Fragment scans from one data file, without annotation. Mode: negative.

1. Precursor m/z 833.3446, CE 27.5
|MZ|Rel. Int.|
|:-:|:-:|
|59.0125|1.00|
|71.0126|0.40|
|73.0282|0.39|
|83.0126|0.14|
|89.0232|0.15|
|101.0233|0.46|
|113.0233|0.14|
|119.0338|0.06|
|131.0341|0.10|
|149.0447|0.18|
|161.0448|0.16|
|271.0247|0.14|
|300.0278|0.15|
|301.0351|0.13|
|316.0224|0.22|
|317.0295|0.19|
|447.0934|0.20|
|463.0862|0.40|

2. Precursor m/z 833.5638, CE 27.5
|MZ|Rel. Int.|
|:-:|:-:|
|61.9871|0.03|
|71.0126|0.02|
|85.0282|0.04|
|97.0646|0.02|
|116.9275|0.02|
|125.0234|0.05|
|171.1018|0.10|
|183.1386|0.03|
|209.1178|0.05|
|211.1334|0.16|
|221.1179|0.03|
|229.1440|0.11|
|291.1970|0.03|
|327.2176|1.00|
|328.2211|0.09|
|505.3365|0.02|

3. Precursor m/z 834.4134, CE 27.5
|MZ|Rel. Int.|
|:-:|:-:|
|61.9870|1.00|

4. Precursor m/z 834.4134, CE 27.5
|MZ|Rel. Int.|
|:-:|:-:|
|61.9870|1.00|

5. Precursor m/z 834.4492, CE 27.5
|MZ|Rel. Int.|
|:-:|:-:|
|61.9870|1.00|

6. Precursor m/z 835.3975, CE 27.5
|MZ|Rel. Int.|
|:-:|:-:|
|59.0125|0.08|
|71.0125|0.08|
|83.0490|0.05|
|89.0232|0.07|
|101.0232|0.06|
|113.0233|0.04|
|119.0339|0.02|
|125.0234|0.03|
|163.1120|0.04|
|165.1277|0.03|
|179.0552|0.03|
|209.1177|1.00|
|210.1210|0.06|
|227.1284|0.15|
|235.0819|0.02|
|379.1251|0.02|
|397.1350|0.19|
|415.1456|0.06|

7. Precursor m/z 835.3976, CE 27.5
|MZ|Rel. Int.|
|:-:|:-:|
|59.0125|0.09|
|71.0126|0.08|
|83.0490|0.05|
|85.0283|0.02|
|89.0232|0.07|
|101.0232|0.06|
|113.0234|0.04|
|119.0338|0.02|
|125.0234|0.02|
|163.1120|0.04|
|165.1278|0.02|
|179.0555|0.02|
|209.1178|1.00|
|210.1212|0.06|
|227.1285|0.15|
|379.1248|0.02|
|397.1351|0.19|
|415.1453|0.06|

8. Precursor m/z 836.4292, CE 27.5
|MZ|Rel. Int.|
|:-:|:-:|
|61.9870|1.00|

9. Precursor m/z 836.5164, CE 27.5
|MZ|Rel. Int.|
|:-:|:-:|
|61.9870|1.00|

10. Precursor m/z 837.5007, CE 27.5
|MZ|Rel. Int.|
|:-:|:-:|
|59.0124|0.10|
|71.0124|0.09|
|89.0231|0.09|
|96.9590|0.17|
|101.0232|0.09|
|125.0962|0.08|
|195.1384|0.13|
|197.1179|0.19|
|201.1129|0.08|
|209.1177|0.17|
|223.1342|0.08|
|245.1907|0.13|
|253.0929|0.20|
|289.1813|0.46|
|291.1967|0.46|
|293.2122|1.00|
|307.1913|0.29|
|309.2078|0.18|

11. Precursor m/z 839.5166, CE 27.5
|MZ|Rel. Int.|
|:-:|:-:|
|59.0125|0.07|
|71.0126|0.06|
|85.0283|0.07|
|101.0232|0.05|
|171.1019|0.19|
|195.1385|0.07|
|211.1336|0.14|
|223.1330|0.05|
|229.1443|0.08|
|235.0821|0.07|
|253.0928|0.29|
|275.2016|0.06|
|293.2124|1.00|
|294.2156|0.09|
|309.2071|0.07|
|327.2177|0.79|
|328.2212|0.07|
|563.3079|0.05|

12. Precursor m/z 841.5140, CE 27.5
|MZ|Rel. Int.|
|:-:|:-:|
|80.9639|1.00|
|145.8784|0.47|
|645.6050|0.48|
|805.4693|0.51|

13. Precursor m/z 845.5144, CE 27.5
|MZ|Rel. Int.|
|:-:|:-:|
|61.9870|1.00|
|125.0961|0.04|
|187.0975|0.03|
|782.5179|0.05|

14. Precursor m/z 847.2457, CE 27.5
|MZ|Rel. Int.|
|:-:|:-:|
|125.0234|0.05|
|137.0235|0.07|
|167.0342|0.03|
|242.0217|0.04|
|243.0295|0.23|
|257.0453|0.07|
|270.0170|0.05|
|271.0247|0.24|
|285.0404|0.11|
|286.0471|0.05|
|299.0195|0.09|
|300.0274|0.08|
|314.0431|0.44|
|315.0504|0.23|
|367.1188|0.05|
|385.1294|0.04|
|461.1089|1.00|
|462.1131|0.12|

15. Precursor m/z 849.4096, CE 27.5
|MZ|Rel. Int.|
|:-:|:-:|
|59.0126|0.04|
|61.9870|1.00|
|71.0125|0.05|
|73.0282|0.15|
|81.0335|0.03|
|83.0490|0.07|
|85.0282|0.04|
|93.0334|0.50|
|99.0076|0.05|
|99.0439|0.06|
|101.0234|0.03|
|111.0442|0.18|
|137.0235|0.12|
|155.0341|0.08|
|173.0448|0.71|
|277.2175|0.06|
|397.1353|0.12|
|415.1455|0.04|

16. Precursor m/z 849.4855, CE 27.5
|MZ|Rel. Int.|
|:-:|:-:|
|59.0125|0.17|
|71.0124|0.14|
|85.0282|0.04|
|87.0074|0.02|
|89.0232|0.11|
|97.0647|0.05|
|101.0233|0.09|
|113.0235|0.06|
|119.0338|0.02|
|125.0233|0.03|
|151.1118|0.10|
|169.1227|0.40|
|170.1260|0.02|
|213.1125|0.07|
|255.2328|0.50|
|256.2360|0.05|
|397.1354|0.03|
|849.4853|1.00|

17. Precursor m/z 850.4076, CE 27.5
|MZ|Rel. Int.|
|:-:|:-:|
|61.9870|1.00|

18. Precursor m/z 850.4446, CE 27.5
|MZ|Rel. Int.|
|:-:|:-:|
|61.9870|1.00|
|209.1178|0.02|

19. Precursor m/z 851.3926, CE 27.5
|MZ|Rel. Int.|
|:-:|:-:|
|59.0125|0.21|
|61.9870|0.21|
|71.0125|0.67|
|83.0489|0.09|
|85.0283|0.10|
|89.0232|0.17|
|101.0232|0.18|
|125.0233|0.10|
|163.1120|0.11|
|171.1018|0.33|
|201.1125|0.23|
|207.1019|0.17|
|209.1177|1.00|
|210.1206|0.09|
|225.1128|0.31|
|227.1284|0.15|
|397.1345|0.30|
|415.1452|0.09|

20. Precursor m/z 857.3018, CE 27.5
|MZ|Rel. Int.|
|:-:|:-:|
|108.0206|0.10|
|109.0284|0.32|
|123.0442|0.26|
|133.0286|0.10|
|149.0235|0.29|
|151.0393|0.13|
|161.0236|1.00|
|163.0393|0.67|
|175.0393|0.11|
|189.0185|0.12|
|202.0268|0.08|
|203.0341|0.12|
|313.0719|0.23|
|325.0718|0.40|
|437.1244|0.09|
|449.1234|0.11|
|467.1346|0.72|
|468.1384|0.10|

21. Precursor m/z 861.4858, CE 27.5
|MZ|Rel. Int.|
|:-:|:-:|
|71.0125|0.21|
|83.0490|0.06|
|87.0075|0.05|
|89.0231|0.16|
|101.0232|0.15|
|113.0234|0.08|
|119.0340|0.05|
|125.0235|0.07|
|209.1178|1.00|
|210.1210|0.07|
|225.1129|0.09|
|227.1283|0.13|
|235.0815|0.06|
|253.2171|0.63|
|255.2328|0.06|
|379.1263|0.06|
|397.1352|0.40|
|415.1468|0.11|

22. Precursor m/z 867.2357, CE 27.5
|MZ|Rel. Int.|
|:-:|:-:|
|81.0333|0.03|
|93.0334|0.03|
|123.0440|0.10|
|125.0232|0.06|
|167.0341|0.30|
|179.0342|0.03|
|227.0344|0.29|
|229.0502|0.04|
|255.0296|0.43|
|256.0348|0.06|
|273.0767|0.47|
|274.0800|0.03|
|284.0325|0.51|
|285.0400|0.50|
|286.0438|0.05|
|431.0981|1.00|
|432.1015|0.11|
|435.1289|0.05|

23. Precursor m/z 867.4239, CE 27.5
|MZ|Rel. Int.|
|:-:|:-:|
|61.9870|0.08|
|71.0126|0.08|
|83.0490|0.05|
|85.0283|0.02|
|89.0231|0.08|
|101.0232|0.06|
|113.0236|0.04|
|125.0235|0.04|
|163.1121|0.05|
|165.1278|0.02|
|179.0551|0.03|
|209.1178|1.00|
|210.1211|0.05|
|227.1284|0.19|
|235.0821|0.02|
|379.1252|0.03|
|397.1353|0.22|
|415.1474|0.06|

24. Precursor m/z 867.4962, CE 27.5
|MZ|Rel. Int.|
|:-:|:-:|
|61.9870|0.05|
|71.0125|0.19|
|85.0283|0.04|
|87.0075|0.05|
|89.0232|0.17|
|101.0232|0.14|
|113.0234|0.07|
|119.0341|0.04|
|125.0234|0.09|
|171.1018|1.00|
|172.1056|0.04|
|235.0820|0.07|
|255.2327|0.65|
|256.2362|0.06|
|379.1247|0.20|
|397.1351|0.41|
|415.1450|0.08|
|653.3793|0.05|

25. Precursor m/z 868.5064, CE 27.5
|MZ|Rel. Int.|
|:-:|:-:|
|61.9870|1.00|

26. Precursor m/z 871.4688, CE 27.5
|MZ|Rel. Int.|
|:-:|:-:|
|61.9869|0.03|
|71.0126|0.16|
|85.0282|0.04|
|87.0074|0.03|
|89.0233|0.14|
|97.0283|0.03|
|101.0232|0.09|
|113.0233|0.05|
|125.0230|0.03|
|151.1119|0.11|
|169.1226|0.62|
|170.1264|0.02|
|213.1127|0.09|
|221.0665|0.04|
|277.2170|0.17|
|397.1354|0.03|
|611.2545|0.04|
|871.4700|1.00|

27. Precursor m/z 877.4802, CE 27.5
|MZ|Rel. Int.|
|:-:|:-:|
|69.0333|0.04|
|71.0125|0.13|
|85.0282|0.03|
|87.0074|0.02|
|89.0232|0.10|
|101.0233|0.09|
|113.0233|0.04|
|125.0233|0.04|
|151.1117|0.02|
|161.0961|0.02|
|179.1070|0.06|
|197.1176|0.32|
|209.1172|0.05|
|255.2327|0.43|
|256.2362|0.04|
|269.2491|0.03|
|397.1332|0.04|
|877.4800|1.00|

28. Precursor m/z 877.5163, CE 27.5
|MZ|Rel. Int.|
|:-:|:-:|
|71.0125|0.17|
|83.0490|0.05|
|85.0282|0.04|
|87.0076|0.04|
|89.0231|0.14|
|101.0232|0.13|
|113.0233|0.07|
|119.0338|0.04|
|125.0234|0.06|
|161.0442|0.04|
|209.1177|1.00|
|210.1211|0.05|
|227.1282|0.12|
|235.0820|0.05|
|269.2485|0.56|
|379.1245|0.08|
|397.1349|0.39|
|415.1456|0.07|

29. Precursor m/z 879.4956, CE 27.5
|MZ|Rel. Int.|
|:-:|:-:|
|71.0126|0.19|
|89.0232|0.12|
|97.0284|0.06|
|99.0076|0.11|
|101.0232|0.12|
|113.0234|0.06|
|163.1120|0.05|
|171.1017|0.15|
|181.1227|0.11|
|199.1330|0.10|
|207.1021|0.25|
|225.1129|0.41|
|243.1234|0.09|
|255.2328|0.62|
|256.2362|0.06|
|397.1365|0.14|
|861.4828|0.16|
|879.4958|1.00|

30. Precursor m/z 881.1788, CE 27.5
|MZ|Rel. Int.|
|:-:|:-:|
|151.0028|0.05|
|178.9977|0.02|
|227.0344|0.04|
|243.0299|0.07|
|255.0297|0.20|
|271.0248|0.34|
|272.0278|0.03|
|284.0328|0.05|
|300.0276|0.92|
|301.0340|0.22|
|433.0775|1.00|
|434.0802|0.14|
|447.0940|0.06|

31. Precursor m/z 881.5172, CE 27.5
|MZ|Rel. Int.|
|:-:|:-:|
|61.9871|0.15|
|71.0126|0.31|
|89.0233|0.25|
|101.0234|0.21|
|113.0235|0.14|
|197.1180|0.13|
|201.1125|0.80|
|209.1178|1.00|
|211.1336|0.16|
|227.1285|0.14|
|253.0929|0.15|
|255.2327|0.78|
|277.2178|0.14|
|293.2127|0.45|
|309.2071|0.25|
|379.1243|0.13|
|397.1350|0.66|
|415.1465|0.13|

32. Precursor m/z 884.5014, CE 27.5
|MZ|Rel. Int.|
|:-:|:-:|
|61.9870|1.00|

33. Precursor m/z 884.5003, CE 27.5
|MZ|Rel. Int.|
|:-:|:-:|
|61.9870|1.00|

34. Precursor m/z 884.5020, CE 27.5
|MZ|Rel. Int.|
|:-:|:-:|
|61.9870|1.00|

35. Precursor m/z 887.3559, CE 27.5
|MZ|Rel. Int.|
|:-:|:-:|
|71.0126|0.02|
|89.0232|0.03|
|135.0442|0.09|
|149.0445|0.02|
|163.0392|0.63|
|164.0425|0.03|
|178.0628|0.64|
|179.0662|0.04|
|193.0864|1.00|
|194.0896|0.05|

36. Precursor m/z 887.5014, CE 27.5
|MZ|Rel. Int.|
|:-:|:-:|
|61.9870|0.13|
|71.0125|0.18|
|83.0490|0.05|
|87.0074|0.05|
|89.0232|0.14|
|101.0232|0.12|
|113.0234|0.07|
|125.0233|0.07|
|163.1118|0.04|
|209.1177|1.00|
|210.1213|0.06|
|227.1285|0.12|
|235.0818|0.04|
|279.2329|0.56|
|280.2368|0.05|
|379.1240|0.07|
|397.1349|0.37|
|415.1447|0.08|

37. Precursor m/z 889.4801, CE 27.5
|MZ|Rel. Int.|
|:-:|:-:|
|71.0125|0.17|
|85.0284|0.05|
|87.0076|0.05|
|89.0232|0.16|
|101.0233|0.11|
|113.0234|0.09|
|119.0340|0.03|
|125.0235|0.08|
|171.1019|1.00|
|179.0548|0.04|
|209.1171|0.05|
|235.0817|0.05|
|277.2173|0.56|
|278.2207|0.04|
|379.1247|0.13|
|397.1353|0.40|
|415.1455|0.08|
|569.2460|0.04|

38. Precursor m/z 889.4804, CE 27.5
|MZ|Rel. Int.|
|:-:|:-:|
|71.0125|0.18|
|73.0282|0.03|
|85.0282|0.04|
|87.0077|0.06|
|89.0232|0.15|
|101.0232|0.11|
|113.0237|0.08|
|125.0234|0.08|
|143.0337|0.03|
|171.1019|1.00|
|179.0550|0.04|
|235.0821|0.05|
|277.2173|0.67|
|278.2191|0.06|
|379.1243|0.17|
|397.1352|0.52|
|415.1469|0.10|
|675.3569|0.04|

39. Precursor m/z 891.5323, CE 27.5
|MZ|Rel. Int.|
|:-:|:-:|
|71.0126|0.18|
|78.9578|0.09|
|83.0490|0.05|
|87.0074|0.05|
|89.0232|0.12|
|101.0232|0.12|
|113.0232|0.07|
|125.0235|0.05|
|163.1116|0.04|
|209.1178|1.00|
|210.1210|0.06|
|227.1284|0.12|
|235.0820|0.05|
|283.2642|0.54|
|284.2680|0.05|
|379.1248|0.07|
|397.1349|0.39|
|415.1449|0.08|

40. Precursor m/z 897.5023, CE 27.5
|MZ|Rel. Int.|
|:-:|:-:|
|71.0125|0.08|
|78.9577|0.03|
|78.9846|0.06|
|79.9561|0.12|
|80.9639|0.76|
|87.0076|0.03|
|94.9796|0.17|
|122.9746|0.03|
|125.0233|0.04|
|134.9747|0.06|
|141.0160|0.05|
|148.9906|0.07|
|152.9851|0.05|
|164.9854|0.13|
|206.9968|0.03|
|225.0070|0.19|
|815.4985|1.00|
|816.5012|0.25|

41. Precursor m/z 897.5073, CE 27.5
|MZ|Rel. Int.|
|:-:|:-:|
|71.0126|1.00|
|75.0074|0.13|
|89.0232|0.21|
|97.0283|0.07|
|101.0233|0.16|
|113.0235|0.09|
|125.0235|0.08|
|171.1019|0.47|
|199.0968|0.07|
|201.1130|0.11|
|207.1021|0.16|
|225.1125|0.11|
|235.0808|0.07|
|255.2327|0.66|
|397.1350|0.40|
|415.1465|0.10|
|861.4877|0.09|
|897.5052|0.15|

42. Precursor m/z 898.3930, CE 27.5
|MZ|Rel. Int.|
|:-:|:-:|
|62.9840|0.48|
|71.0126|0.61|
|113.0232|0.30|
|121.0285|0.26|
|123.0438|0.28|
|125.0234|0.84|
|137.0233|0.33|
|149.0233|0.41|
|150.0320|0.27|
|151.0391|0.25|
|160.0159|0.34|
|175.0398|0.53|
|177.0189|0.29|
|209.1175|1.00|
|227.1271|0.27|
|289.0699|0.28|
|301.0721|0.30|
|839.4052|0.91|

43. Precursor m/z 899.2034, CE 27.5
|MZ|Rel. Int.|
|:-:|:-:|
|109.0284|0.21|
|123.0441|0.11|
|177.0186|0.22|
|189.0186|0.46|
|190.0260|0.10|
|191.0344|0.10|
|217.0137|0.38|
|219.0293|0.16|
|231.0296|0.09|
|255.0301|0.08|
|271.0247|0.15|
|300.0273|0.22|
|301.0347|0.17|
|341.0665|0.80|
|342.0700|0.08|
|447.0930|0.19|
|451.1035|1.00|
|452.1070|0.12|

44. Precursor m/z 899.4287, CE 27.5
|MZ|Rel. Int.|
|:-:|:-:|
|71.0125|0.65|
|73.0282|0.18|
|83.0126|0.08|
|85.0282|0.26|
|89.0231|0.16|
|93.0334|0.07|
|99.0076|0.07|
|101.0232|0.41|
|113.0233|0.19|
|119.0338|0.07|
|121.0283|0.06|
|125.0234|0.07|
|161.0446|0.15|
|323.0981|0.07|
|515.3013|0.10|
|677.3542|0.18|
|839.4067|1.00|
|840.4106|0.30|

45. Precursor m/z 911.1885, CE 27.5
|MZ|Rel. Int.|
|:-:|:-:|
|110.0001|0.05|
|139.0028|0.06|
|151.0029|0.08|
|165.9902|0.05|
|178.9979|0.08|
|243.0297|0.06|
|255.0299|0.12|
|271.0248|0.32|
|287.0193|0.09|
|299.0198|0.10|
|300.0276|0.37|
|301.0350|0.27|
|316.0224|0.38|
|317.0298|0.38|
|447.0932|0.49|
|448.0966|0.06|
|463.0882|1.00|
|464.0910|0.11|

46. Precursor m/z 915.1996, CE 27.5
|MZ|Rel. Int.|
|:-:|:-:|
|109.0285|0.16|
|123.0441|0.08|
|151.0029|0.10|
|177.0184|0.15|
|189.0186|0.34|
|217.0139|0.29|
|219.0294|0.11|
|231.0300|0.10|
|243.0300|0.08|
|255.0296|0.23|
|271.0247|0.43|
|300.0275|0.92|
|301.0348|0.38|
|341.0664|0.84|
|451.1035|1.00|
|452.1075|0.10|
|463.0882|0.90|
|464.0921|0.11|

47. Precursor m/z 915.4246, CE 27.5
|MZ|Rel. Int.|
|:-:|:-:|
|151.0026|0.03|
|178.9979|0.02|
|226.0268|0.04|
|243.0294|0.09|
|254.0219|0.04|
|255.0294|0.05|
|271.0248|0.41|
|272.0295|0.04|
|300.0275|0.47|
|301.0344|0.12|
|341.0667|0.03|
|451.1031|0.04|
|463.0882|1.00|
|464.0916|0.09|

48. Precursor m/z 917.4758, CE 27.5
|MZ|Rel. Int.|
|:-:|:-:|
|71.0126|0.31|
|85.0283|0.09|
|89.0232|0.19|
|101.0232|0.16|
|113.0234|0.13|
|125.0235|0.08|
|171.1018|0.43|
|201.1126|0.35|
|207.1021|0.18|
|209.1178|0.23|
|225.1128|0.49|
|291.1965|0.12|
|293.2123|1.00|
|294.2155|0.10|
|397.1350|0.43|
|415.1457|0.16|
|623.2556|0.09|
|899.4645|0.10|

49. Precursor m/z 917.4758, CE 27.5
|MZ|Rel. Int.|
|:-:|:-:|
|71.0126|0.18|
|83.0490|0.06|
|89.0232|0.13|
|97.0283|0.05|
|101.0233|0.11|
|113.0233|0.07|
|125.0235|0.06|
|163.1121|0.06|
|179.0554|0.05|
|197.1177|0.22|
|209.1178|1.00|
|210.1212|0.06|
|227.1284|0.15|
|291.1967|0.25|
|309.2071|0.73|
|310.2109|0.05|
|397.1351|0.37|
|415.1459|0.13|

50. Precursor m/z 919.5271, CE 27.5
|MZ|Rel. Int.|
|:-:|:-:|
|71.0125|0.28|
|87.0073|0.08|
|89.0232|0.24|
|101.0231|0.19|
|113.0231|0.08|
|116.9275|0.08|
|125.0230|0.09|
|195.1380|0.08|
|205.1230|0.09|
|223.1335|1.00|
|255.2323|0.83|
|379.1228|0.14|
|397.1350|0.67|
|415.1453|0.13|
|603.2657|0.13|
|621.2771|0.10|
|653.3724|0.09|
|859.5025|0.12|

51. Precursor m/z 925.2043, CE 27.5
|MZ|Rel. Int.|
|:-:|:-:|
|107.0128|0.04|
|121.0284|0.03|
|151.0028|0.16|
|163.0029|0.04|
|178.9979|0.07|
|227.0349|0.04|
|243.0297|0.11|
|245.0449|0.03|
|255.0299|0.21|
|271.0248|0.47|
|272.0294|0.04|
|300.0274|0.81|
|301.0350|0.59|
|302.0392|0.04|
|314.0437|0.05|
|447.0932|1.00|
|448.0963|0.11|
|477.1046|0.08|

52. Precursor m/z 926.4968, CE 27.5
|MZ|Rel. Int.|
|:-:|:-:|
|71.2498|1.00|
|77.7925|0.60|
|88.5594|0.66|
|95.1373|0.55|
|105.7100|0.51|
|162.7307|0.53|
|209.1188|0.71|
|292.6237|0.57|
|396.4810|0.68|
|820.1666|0.63|

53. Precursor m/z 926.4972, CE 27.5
|MZ|Rel. Int.|
|:-:|:-:|
|101.0243|0.85|
|167.8791|0.58|
|182.1990|0.54|
|209.1173|1.00|
|411.4760|0.70|
|656.0720|0.67|
|879.6100|0.66|

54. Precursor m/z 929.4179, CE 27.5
|MZ|Rel. Int.|
|:-:|:-:|
|83.0126|0.19|
|125.0234|1.00|
|137.0235|0.95|
|146.0365|0.34|
|159.0442|0.15|
|164.0106|0.23|
|165.0186|0.54|
|167.0343|0.29|
|179.0342|0.18|
|211.1333|0.32|
|271.1341|0.35|
|313.1447|0.22|
|419.1873|0.17|
|761.3717|0.22|
|867.4115|0.17|
|911.4070|0.81|
|912.4125|0.26|
|929.4174|0.71|

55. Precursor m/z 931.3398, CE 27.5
|MZ|Rel. Int.|
|:-:|:-:|
|109.0284|0.38|
|123.0442|0.28|
|124.0156|0.58|
|125.0235|0.40|
|137.0234|0.45|
|151.0392|0.21|
|161.0235|0.55|
|187.0394|0.20|
|203.0706|0.19|
|245.0816|0.24|
|255.0297|0.15|
|289.0719|1.00|
|451.1037|0.29|
|479.2287|0.91|
|641.2609|0.60|
|761.2814|0.76|
|779.2925|0.54|
|931.3383|0.30|

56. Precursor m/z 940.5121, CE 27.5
|MZ|Rel. Int.|
|:-:|:-:|
|406.4975|0.83|
|410.7440|0.88|
|447.6976|0.94|
|531.9551|0.89|
|604.1132|0.91|
|813.8762|0.81|
|838.4832|1.00|

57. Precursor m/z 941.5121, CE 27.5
|MZ|Rel. Int.|
|:-:|:-:|
|71.0126|0.23|
|85.0282|0.06|
|87.0076|0.06|
|89.0232|0.16|
|101.0233|0.16|
|113.0233|0.09|
|125.0234|0.06|
|195.1385|0.09|
|205.1228|0.10|
|223.1335|1.00|
|224.1369|0.06|
|235.0819|0.06|
|277.2173|0.70|
|379.1241|0.10|
|397.1352|0.52|
|415.1455|0.12|
|603.2650|0.09|
|621.2756|0.07|

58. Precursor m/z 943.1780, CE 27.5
|MZ|Rel. Int.|
|:-:|:-:|
|110.0001|0.04|
|139.0027|0.07|
|151.0027|0.06|
|165.9898|0.06|
|178.9982|0.06|
|243.0292|0.06|
|255.0299|0.07|
|270.0159|0.04|
|271.0248|0.30|
|287.0197|0.11|
|299.0199|0.15|
|300.0273|0.24|
|301.0348|0.13|
|316.0223|0.40|
|317.0295|0.19|
|463.0883|0.39|
|479.0830|1.00|
|480.0851|0.09|

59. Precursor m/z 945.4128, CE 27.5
|MZ|Rel. Int.|
|:-:|:-:|
|83.0126|0.21|
|125.0234|1.00|
|137.0235|0.88|
|146.0364|0.32|
|164.0107|0.20|
|165.0185|0.55|
|167.0341|0.30|
|174.0314|0.15|
|179.0340|0.14|
|209.1177|0.44|
|271.1340|0.40|
|313.1446|0.24|
|325.1446|0.13|
|419.1867|0.19|
|777.3699|0.18|
|927.4020|0.74|
|928.4050|0.26|
|945.4112|0.58|

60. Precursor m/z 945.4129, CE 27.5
|MZ|Rel. Int.|
|:-:|:-:|
|83.0126|0.20|
|125.0234|1.00|
|137.0235|0.88|
|146.0364|0.29|
|164.0106|0.25|
|165.0184|0.59|
|167.0342|0.27|
|179.0342|0.17|
|209.1178|0.46|
|271.1339|0.39|
|313.1447|0.26|
|325.1446|0.17|
|419.1873|0.19|
|777.3707|0.17|
|789.3692|0.15|
|927.4020|0.78|
|928.4053|0.25|
|945.4127|0.61|

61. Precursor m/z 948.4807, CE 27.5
|MZ|Rel. Int.|
|:-:|:-:|
|70.9188|0.15|
|71.0127|0.08|
|78.9581|0.10|
|80.9640|0.14|
|89.0231|0.11|
|125.0233|0.31|
|159.0768|0.08|
|162.9361|0.08|
|209.1181|1.00|
|210.1212|0.10|
|227.1281|0.15|
|277.2181|0.14|
|293.2136|0.19|
|397.1355|0.12|
|929.2811|0.11|

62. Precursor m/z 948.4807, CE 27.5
|MZ|Rel. Int.|
|:-:|:-:|
|70.9207|0.43|
|71.0126|0.25|
|80.9637|0.24|
|101.0235|0.22|
|121.0134|0.24|
|125.0228|0.74|
|209.1174|1.00|
|255.2326|0.40|
|293.2119|0.22|
|397.1345|0.73|
|416.2408|0.24|
|563.2056|0.27|
|810.8735|0.30|

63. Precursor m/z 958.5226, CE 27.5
|MZ|Rel. Int.|
|:-:|:-:|
|168.0887|0.80|
|222.0991|0.80|
|227.2326|0.87|
|885.4775|0.96|
|954.5638|1.00|

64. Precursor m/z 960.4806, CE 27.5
|MZ|Rel. Int.|
|:-:|:-:|
|71.0127|0.31|
|75.0073|0.36|
|116.9277|0.29|
|125.0232|1.00|
|293.2103|0.52|
|628.2079|0.47|
|628.7949|0.27|

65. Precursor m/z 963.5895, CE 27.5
|MZ|Rel. Int.|
|:-:|:-:|
|71.0126|0.18|
|78.9578|0.19|
|85.0282|0.11|
|89.0231|0.15|
|101.0232|0.13|
|113.0233|0.07|
|125.0233|0.07|
|152.9949|0.14|
|171.1018|0.22|
|211.1332|0.11|
|229.1438|0.09|
|255.2327|0.37|
|327.2176|1.00|
|328.2205|0.08|
|397.1349|0.56|
|415.1458|0.15|
|707.3533|0.06|
|825.4216|0.08|

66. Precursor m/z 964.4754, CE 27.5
|MZ|Rel. Int.|
|:-:|:-:|
|71.0129|0.33|
|125.0236|1.00|
|137.0236|0.38|
|151.0392|0.45|
|209.1182|0.52|
|302.1870|0.33|
|310.8197|0.38|
|447.1881|0.40|
|513.6826|0.34|
|521.9836|0.29|

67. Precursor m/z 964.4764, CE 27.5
|MZ|Rel. Int.|
|:-:|:-:|
|118.9966|0.34|
|121.0286|0.41|
|123.0440|0.43|
|125.0236|1.00|
|293.2105|0.42|
|348.9485|0.31|
|379.9570|0.31|
|580.5912|0.38|

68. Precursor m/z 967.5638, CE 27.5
|MZ|Rel. Int.|
|:-:|:-:|
|71.0126|0.07|
|87.0075|0.02|
|89.0232|0.06|
|101.0232|0.05|
|113.0233|0.03|
|125.0233|0.02|
|179.0556|0.02|
|195.1384|0.08|
|223.1335|0.05|
|275.2016|0.05|
|293.2123|1.00|
|294.2157|0.07|
|397.1352|0.16|
|415.1456|0.09|

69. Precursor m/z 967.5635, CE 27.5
|MZ|Rel. Int.|
|:-:|:-:|
|71.0125|0.20|
|85.0283|0.07|
|87.0075|0.07|
|89.0232|0.14|
|101.0232|0.17|
|111.0803|0.09|
|113.0233|0.08|
|125.0235|0.07|
|179.0555|0.06|
|197.1177|0.45|
|211.1336|0.07|
|235.0820|0.07|
|277.2172|0.51|
|291.1965|0.20|
|309.2072|1.00|
|310.2100|0.08|
|397.1352|0.47|
|415.1464|0.17|

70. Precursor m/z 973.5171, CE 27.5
|MZ|Rel. Int.|
|:-:|:-:|
|83.0126|0.14|
|125.0234|0.80|
|137.0235|0.69|
|146.0363|0.25|
|164.0108|0.19|
|165.0186|0.42|
|167.0342|0.22|
|179.0341|0.17|
|255.2328|0.50|
|271.1338|0.29|
|313.1459|0.21|
|419.1870|0.19|
|805.4734|0.22|
|817.4759|0.13|
|911.5148|0.23|
|955.5056|1.00|
|956.5078|0.24|
|973.5157|0.69|

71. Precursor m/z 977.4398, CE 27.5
|MZ|Rel. Int.|
|:-:|:-:|
|83.0126|0.22|
|125.0234|1.00|
|137.0235|0.86|
|146.0364|0.31|
|164.0107|0.23|
|165.0185|0.56|
|167.0343|0.27|
|209.1178|0.36|
|271.1340|0.40|
|313.1445|0.26|
|419.1866|0.17|
|777.3713|0.24|
|927.4020|1.00|
|928.4039|0.27|
|945.4126|0.73|
|946.4144|0.21|
|959.4252|0.18|
|977.4394|0.34|

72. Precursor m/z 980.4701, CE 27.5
|MZ|Rel. Int.|
|:-:|:-:|
|125.0236|0.57|
|137.0234|0.35|
|151.0392|0.30|
|164.0100|0.21|
|209.1174|1.00|
|223.1335|0.30|
|289.0713|0.29|
|437.7410|0.20|
|545.1807|0.40|
|580.2043|0.22|
|712.0388|0.21|
|720.7192|0.23|
|746.7488|0.21|

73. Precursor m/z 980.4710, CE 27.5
|MZ|Rel. Int.|
|:-:|:-:|
|90.0338|0.43|
|125.0236|0.60|
|209.1187|1.00|
|343.4206|0.48|
|752.0241|0.65|

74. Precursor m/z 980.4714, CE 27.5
|MZ|Rel. Int.|
|:-:|:-:|
|70.6691|1.00|
|70.6721|0.93|
|79.5786|0.62|
|98.2363|0.65|
|151.0396|0.84|
|209.1186|0.78|
|233.5980|0.69|

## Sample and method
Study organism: Cinnamomum camphora
Instrument: Q Exactive
Project: Reference metabolome of Cinnamomum camphora, several tissues, redundant spectra removed
